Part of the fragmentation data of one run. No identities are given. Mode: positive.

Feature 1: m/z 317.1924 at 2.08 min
317.1919 100
303.1400 10
131.0874 9
200.8034 8
166.9076 6
254.8873 6
244.8643 5
253.1740 4
298.8567 3
222.0852 3
120.0823 3
220.8781 3
180.8963 2
197.0906 2
175.0340 2
246.8057 2
84.9604 2
211.8544 2
125.0350 1

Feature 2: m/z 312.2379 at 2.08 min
56.0503 100
238.8477 43
57.0708 31
85.0643 28
146.0453 27
56.9408 25
169.8746 23
158.8842 15
204.8793 14
177.8833 10

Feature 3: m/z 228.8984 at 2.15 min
84.9603 100
156.8886 18
170.8649 14
138.8740 9
203.1261 8
54.9360 7
108.0524 7
128.9534 7
56.9673 6
112.8984 5
144.9128 4
172.1344 3
72.9376 3

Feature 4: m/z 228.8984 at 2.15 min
84.9598 100
112.8999 30
132.9032 18
72.9359 13
80.9456 9
142.8700 5
67.0289 5
127.8640 4

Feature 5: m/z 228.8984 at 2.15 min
56.9647 100
112.8997 50
77.0380 26
118.9186 26
55.9344 19
72.9372 12
73.0386 1

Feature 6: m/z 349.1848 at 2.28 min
349.1823 100
231.1702 47
179.1047 35
110.9752 32
89.0611 32
261.1800 29
303.7823 21
304.8018 19
304.7747 15
274.8851 13
162.0493 10
286.8465 4

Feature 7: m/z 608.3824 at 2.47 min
549.2595 100
70.0639 89
133.0883 70
388.8536 60
608.3836 58
592.7284 58
177.1146 50
590.0161 34
591.3589 30
571.1262 28
518.6931 28
593.6939 28
284.1809 21
465.1364 16
547.6762 14
592.3593 12
529.1327 5

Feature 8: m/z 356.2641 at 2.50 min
57.0703 100
55.0551 84
55.9335 61
248.8267 42
178.9339 37
313.1561 20
231.8228 14
232.1615 5
248.8568 3

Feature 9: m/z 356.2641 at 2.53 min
55.0532 100
89.0612 77
55.9360 69
194.8807 50
232.8218 48
80.0539 33
282.8021 24
303.1475 21
156.0936 14
120.0844 12
295.8035 9
89.1034 2

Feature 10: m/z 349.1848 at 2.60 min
349.1846 100
289.8568 34
322.0922 19
285.1848 14
270.8793 13
269.1899 13
282.0697 12
291.7584 12
241.1661 12
304.7950 11
238.0626 7
315.1939 6
269.7985 5
236.8542 4
241.1863 2

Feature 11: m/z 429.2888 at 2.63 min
133.0849 100
429.2917 66
89.0596 38
221.1350 31
177.1110 23
243.8117 19
188.9195 17
371.2449 15
385.6854 15
356.8260 13
413.8470 12
373.2595 11
258.8279 8
343.8896 6
366.7950 6
308.7588 5
401.8150 5
221.1621 4
220.1300 3
315.1635 2
313.3389 2

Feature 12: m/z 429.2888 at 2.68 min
198.1278 100
371.2501 98
89.0594 54
357.2325 47
64.9768 43
372.2506 30
356.2339 29
315.1821 28
294.1483 27
366.7336 23
199.1309 22
107.0054 20
343.0913 11
358.2376 8
344.6960 6
373.2672 4
429.2890 3
87.0307 3

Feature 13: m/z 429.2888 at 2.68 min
198.1270 100
199.1357 48
182.0948 33
358.2398 30
298.1569 27
83.0606 27
357.2355 25
342.2068 22
355.2171 20
196.1116 20
371.2471 13
356.1053 11
313.1635 11
331.2173 11
356.0191 8
157.0891 8
325.1676 7
356.2234 7
341.2145 7
192.8162 5
340.1946 4
170.0609 3

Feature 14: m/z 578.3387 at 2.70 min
103.0375 100
133.0852 76
87.0408 68
85.0274 61
500.7174 50
279.1400 48
560.9573 24
390.8033 23
131.0706 17
473.2660 17
445.7597 12
515.9319 8
534.7527 7
516.7018 4

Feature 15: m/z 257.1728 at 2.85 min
169.0965 100
112.9670 84
188.0954 83
240.8813 79
174.9019 67
129.8765 60
111.0313 46
183.8999 24
199.9303 13
213.1227 5

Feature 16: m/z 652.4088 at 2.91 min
252.6316 100
151.0333 33
412.7248 29
89.0588 19
252.6812 5

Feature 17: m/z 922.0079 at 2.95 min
922.0129 100
677.9720 45
761.8651 43
381.9994 29
153.9845 28
789.9859 27
321.9255 26
679.9626 24
238.9591 24
545.9642 18
293.0933 18
565.9632 15
790.9939 15
678.9905 15
319.9404 11
371.9633 10
545.5026 7
229.9192 6
730.2917 5
248.9226 4
629.9722 4
193.9989 4

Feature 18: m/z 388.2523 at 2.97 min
226.8787 100
363.8272 80
328.8696 27
177.1104 20
133.0837 10

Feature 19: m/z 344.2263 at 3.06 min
55.0541 100
133.0872 86
285.0797 79
240.1443 72
175.1126 63
302.8195 50
208.9337 40
136.0650 38
219.9235 25
234.1108 25
306.1356 12
55.0823 3
284.2150 3
222.9174 2

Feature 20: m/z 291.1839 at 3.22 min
291.1856 100
123.1157 12
248.7971 11
277.1614 11
276.1205 10
276.1561 9
190.1231 7
275.1082 6
255.1741 5
158.0968 5
200.9045 4
230.9157 3
216.8884 2
208.8392 1
204.2033 1
171.1037 1

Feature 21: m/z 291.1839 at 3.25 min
291.1857 100
275.1597 18
276.1562 18
251.8374 10
172.8635 8
248.8741 5
114.0910 5
259.1272 5
237.1140 4
246.1129 4
171.1021 3
277.1666 3

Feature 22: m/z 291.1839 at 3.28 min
291.1859 100
264.8278 27
275.1540 25
172.8637 24
199.0918 21
159.1198 15
195.1201 13
276.1602 12
277.1718 11
181.1008 8
217.0162 4
199.1204 4
250.8837 2
159.1428 2
261.1467 1

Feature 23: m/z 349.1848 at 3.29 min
349.1838 100
236.8573 72
286.8419 68
148.1214 67
119.0846 66
275.8000 55
262.7612 47
230.9294 43
227.1450 42
260.8431 36
228.8356 31
133.0841 29
231.9144 24
161.0951 21
226.8829 18
285.1837 12

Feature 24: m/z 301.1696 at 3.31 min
283.1227 100
128.0603 92
269.1031 82
91.0533 43
80.9505 42
256.1061 38
158.0952 36
245.1051 36
132.0667 32
192.0827 31
299.1629 22
120.9524 20
188.0589 19
243.1117 19
167.0710 17
151.0545 16
156.0778 15
171.0982 15
284.1223 15
285.1419 12
234.1208 11
115.0533 8

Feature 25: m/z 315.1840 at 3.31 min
158.0955 100
299.1527 50
171.1035 34
300.1630 32
285.1365 29
302.1704 29
157.0885 28
315.1850 27
188.1152 23
269.1068 20
301.1692 19
159.0970 18
184.1101 17
172.1095 16
144.0826 16
286.1416 15
283.1215 14
252.8515 12
201.1263 11
198.9384 11
167.0800 11
273.1416 10

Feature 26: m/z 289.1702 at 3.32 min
289.1714 100
183.1169 81
183.1740 58
214.1835 54
275.1521 39
218.8632 37
232.1407 33
133.0837 28
132.0793 26
229.8744 20
203.1069 20
271.8453 14
180.9407 13
244.8057 13
274.3025 11
202.8845 9

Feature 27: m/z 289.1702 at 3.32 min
70.0636 100
182.0947 81
171.1034 63
119.0830 60
273.1408 60
107.0846 57
275.1492 47
184.1139 46
181.1663 40
141.8643 27
260.1375 24
128.9503 15
183.1175 8
119.1105 3

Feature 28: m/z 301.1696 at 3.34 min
285.1351 100
93.0678 77
156.8891 64
105.0676 57
158.0946 50
196.1118 46
171.1071 30
270.1178 28
174.8515 28
228.1406 23
231.1000 22
119.0838 20
299.1464 20
212.8245 10
231.1505 8
271.1238 6
105.0887 5
93.0976 2

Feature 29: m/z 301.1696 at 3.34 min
127.8637 100
200.1447 75
116.0632 65
98.9851 51
269.1015 51
171.1035 43
227.0868 41
72.9372 40
194.8650 36
299.1523 34
283.1268 32
202.0781 31
199.0464 30
138.8912 30
282.1278 25
174.8784 8
127.8931 4

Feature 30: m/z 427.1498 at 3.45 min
427.1514 100
331.2148 23
330.2088 23
345.1932 13
315.1875 11
73.0630 9
393.7954 8
376.1313 7
117.0930 6
89.0586 5
341.1398 4
162.0745 4
368.9004 3
330.1868 2

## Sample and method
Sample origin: Tolypocladium inflatum
MS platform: 6545 Q-TOF LC/MS
Study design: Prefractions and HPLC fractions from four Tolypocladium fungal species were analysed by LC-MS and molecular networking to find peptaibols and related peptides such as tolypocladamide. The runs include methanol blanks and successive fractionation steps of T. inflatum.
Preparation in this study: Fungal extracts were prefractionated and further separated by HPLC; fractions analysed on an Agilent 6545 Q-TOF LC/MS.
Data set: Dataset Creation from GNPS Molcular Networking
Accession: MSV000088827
